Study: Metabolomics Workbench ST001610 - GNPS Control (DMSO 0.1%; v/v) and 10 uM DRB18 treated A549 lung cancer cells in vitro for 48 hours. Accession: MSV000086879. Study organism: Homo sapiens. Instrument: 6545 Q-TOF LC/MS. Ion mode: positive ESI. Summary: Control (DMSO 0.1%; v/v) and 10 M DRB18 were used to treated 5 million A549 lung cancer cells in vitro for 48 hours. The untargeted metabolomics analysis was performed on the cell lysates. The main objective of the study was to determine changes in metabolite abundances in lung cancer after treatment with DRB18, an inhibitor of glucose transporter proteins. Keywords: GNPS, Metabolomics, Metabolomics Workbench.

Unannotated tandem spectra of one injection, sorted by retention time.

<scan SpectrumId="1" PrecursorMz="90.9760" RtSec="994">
<mz_values>60.945 62.962 64.005 67.032 77.038 90.976</mz_values>
<intensity_values>1 3 1 1 2 100</intensity_values>
</scan>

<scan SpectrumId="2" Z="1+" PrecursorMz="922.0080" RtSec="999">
<mz_values>123.081 133.086 143.120 149.136 179.065 197.119 252.120 284.332 293.135 358.147 403.194 413.257 461.198 462.963 511.141 519.233 665.424 669.482 675.243 753.510 754.527 922.009</mz_values>
<intensity_values>37 26 27 33 29 38 29 51 26 28 37 37 25 31 38 31 33 29 30 34 40 100</intensity_values>
</scan>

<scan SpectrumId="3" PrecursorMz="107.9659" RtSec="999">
<mz_values>55.056 67.052 69.071 91.009 91.055 93.066 107.966</mz_values>
<intensity_values>1 1 5 2 1 3 100</intensity_values>
</scan>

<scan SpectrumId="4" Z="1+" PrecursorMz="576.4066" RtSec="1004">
<mz_values>57.033 57.071 58.064 74.095 83.084 89.060 97.065 102.128 104.106 122.096 123.042 123.098 133.087 137.057 144.072 155.107 167.065 267.116 277.217 465.239 491.288 517.341</mz_values>
<intensity_values>59 43 95 83 61 55 100 99 60 53 61 46 56 55 38 38 52 54 71 51 51 49</intensity_values>
</scan>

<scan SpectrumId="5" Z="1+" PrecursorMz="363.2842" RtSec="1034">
<mz_values>57.070 64.014 69.042 72.081 81.070 83.083 89.060 95.082 99.044 99.079 101.059 109.060 109.101 123.041 124.935 137.054 179.136 193.083 203.051 219.097 221.189 363.285</mz_values>
<intensity_values>13 9 10 15 16 10 9 12 22 16 10 11 19 9 11 12 13 14 10 13 9 100</intensity_values>
</scan>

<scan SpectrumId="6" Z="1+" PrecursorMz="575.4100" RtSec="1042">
<mz_values>57.033 59.047 69.068 89.063 97.061 99.044 99.079 102.128 109.101 122.097 123.081 123.115 130.127 137.098 153.049 162.088 184.071 197.081 223.100 261.144 391.204 575.411</mz_values>
<intensity_values>6 3 3 4 4 5 3 4 3 4 5 6 3 4 4 3 5 3 3 3 3 100</intensity_values>
</scan>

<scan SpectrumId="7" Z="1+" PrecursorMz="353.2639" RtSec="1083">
<mz_values>69.067 74.093 82.073 83.084 97.063 100.961 107.967 111.070 123.971 149.014 155.070 167.069 181.081 197.076 209.072 222.141 223.089 252.259 265.131 293.094 293.130 353.269</mz_values>
<intensity_values>32 57 33 36 79 28 100 29 30 47 30 28 36 42 42 39 68 33 32 31 33 93</intensity_values>
</scan>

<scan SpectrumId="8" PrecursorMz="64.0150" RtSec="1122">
<mz_values>53.019 53.518 64.015</mz_values>
<intensity_values>20 6 100</intensity_values>
</scan>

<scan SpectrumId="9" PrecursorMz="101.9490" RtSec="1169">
<mz_values>58.063 60.986 71.952 74.999 75.935 75.974 77.038 83.953 84.083 84.958 84.978 85.032 101.950</mz_values>
<intensity_values>1 7 7 2 3 6 4 3 3 2 1 1 100</intensity_values>
</scan>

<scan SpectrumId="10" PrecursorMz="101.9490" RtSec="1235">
<mz_values>60.988 61.009 64.017 72.936 72.987 74.935 74.999 75.974 85.974 86.094 101.950</mz_values>
<intensity_values>6 3 1 2 1 1 2 7 1 1 100</intensity_values>
</scan>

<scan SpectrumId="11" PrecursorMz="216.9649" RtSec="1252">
<mz_values>96.958 113.964 126.971 128.897 128.984 130.010 133.905 136.918 144.980 145.985 156.888 159.089 171.988 172.928 174.991 175.949 177.949 178.954 199.137 200.961 201.883 216.966</mz_values>
<intensity_values>7 18 12 4 23 4 4 3 65 5 4 5 5 6 3 4 40 4 5 8 9 100</intensity_values>
</scan>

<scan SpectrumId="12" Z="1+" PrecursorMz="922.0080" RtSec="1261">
<mz_values>61.078 271.279 339.926 677.971 799.878 922.007</mz_values>
<intensity_values>10 8 6 1 6 100</intensity_values>
</scan>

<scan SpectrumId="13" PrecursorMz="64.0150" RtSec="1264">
<mz_values>53.019 53.519 56.966 62.023 64.016</mz_values>
<intensity_values>41 6 2 4 100</intensity_values>
</scan>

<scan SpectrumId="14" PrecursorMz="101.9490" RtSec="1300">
<mz_values>56.964 58.063 60.986 61.040 62.983 64.015 73.928 74.933 75.932 75.974 101.950</mz_values>
<intensity_values>1 1 4 3 1 4 1 1 2 4 100</intensity_values>
</scan>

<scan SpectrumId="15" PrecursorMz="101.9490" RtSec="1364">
<mz_values>55.956 58.064 60.986 61.029 64.016 71.954 73.946 75.935 75.974 76.053 76.931 101.950</mz_values>
<intensity_values>1 2 6 2 3 1 1 1 9 1 2 100</intensity_values>
</scan>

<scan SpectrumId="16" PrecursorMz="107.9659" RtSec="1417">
<mz_values>50.988 51.985 65.018 66.017 68.984 70.943 78.997 79.945 80.050 81.937 92.996 107.966</mz_values>
<intensity_values>7 12 1 3 2 4 3 4 3 4 5 100</intensity_values>
</scan>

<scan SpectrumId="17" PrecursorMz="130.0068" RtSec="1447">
<mz_values>74.932 84.044 84.961 86.026 86.097 88.952 88.980 96.938 97.966 99.924 99.952 101.939 101.967 102.942 102.992 103.952 103.967 111.041 112.953 125.990 130.007</mz_values>
<intensity_values>2 2 11 2 3 4 6 3 1 5 1 4 2 3 3 8 7 2 2 1 100</intensity_values>
</scan>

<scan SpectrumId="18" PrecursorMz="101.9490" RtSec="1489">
<mz_values>60.986 61.005 62.981 64.016 71.949 75.002 75.973 77.035 85.027 101.950</mz_values>
<intensity_values>4 4 1 2 2 1 6 4 2 100</intensity_values>
</scan>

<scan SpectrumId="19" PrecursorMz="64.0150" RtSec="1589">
<mz_values>53.018 53.518 64.016</mz_values>
<intensity_values>16 4 100</intensity_values>
</scan>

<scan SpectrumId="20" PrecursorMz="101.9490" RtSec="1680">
<mz_values>55.052 55.956 58.063 60.987 61.007 62.041 64.014 75.975 77.040 83.051 83.982 96.038 101.950</mz_values>
<intensity_values>3 1 2 5 5 2 3 3 3 2 2 1 100</intensity_values>
</scan>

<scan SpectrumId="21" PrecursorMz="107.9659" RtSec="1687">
<mz_values>51.983 55.052 66.017 67.018 69.931 70.942 78.982 78.996 79.943 81.939 93.009 107.966</mz_values>
<intensity_values>4 4 5 2 3 2 3 4 3 10 4 100</intensity_values>
</scan>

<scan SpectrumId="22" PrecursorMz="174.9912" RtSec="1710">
<mz_values>60.042 75.044 84.961 106.944 118.089 125.985 129.012 130.964 131.946 133.932 136.927 142.975 144.964 144.979 146.973 156.975 158.002 159.044 160.007 160.033 171.055 174.992</mz_values>
<intensity_values>2 3 5 3 2 3 4 15 3 3 5 10 4 4 2 6 34 4 3 8 4 100</intensity_values>
</scan>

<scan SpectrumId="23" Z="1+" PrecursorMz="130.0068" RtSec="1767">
<mz_values>56.941 57.070 60.985 62.999 68.936 72.078 78.997 84.959 86.019 88.014 88.982 89.974 90.976 100.956 101.950</mz_values>
<intensity_values>5 6 17 4 5 7 5 25 14 9 100 4 13 7 5</intensity_values>
</scan>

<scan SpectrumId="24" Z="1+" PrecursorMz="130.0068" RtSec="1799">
<mz_values>55.934 56.943 57.971 60.986 67.938 71.951 72.045 72.935 72.986 84.959 86.018 87.044 88.014 88.981 90.900 90.977 105.940</mz_values>
<intensity_values>7 14 6 19 7 5 4 6 4 16 18 4 5 100 6 11 4</intensity_values>
</scan>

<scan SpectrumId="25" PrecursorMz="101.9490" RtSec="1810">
<mz_values>60.984 61.008 61.039 64.015 71.950 72.042 72.936 74.938 75.973 83.950 84.962 87.103 101.950</mz_values>
<intensity_values>1 7 2 2 1 1 2 1 4 1 1 1 100</intensity_values>
</scan>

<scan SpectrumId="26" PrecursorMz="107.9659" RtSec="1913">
<mz_values>66.015 69.998 72.936 80.940 80.993 81.936 87.938 89.961 91.003 91.022 92.998 93.013 105.908 107.966</mz_values>
<intensity_values>2 3 2 4 5 16 4 4 6 3 2 4 1 100</intensity_values>
</scan>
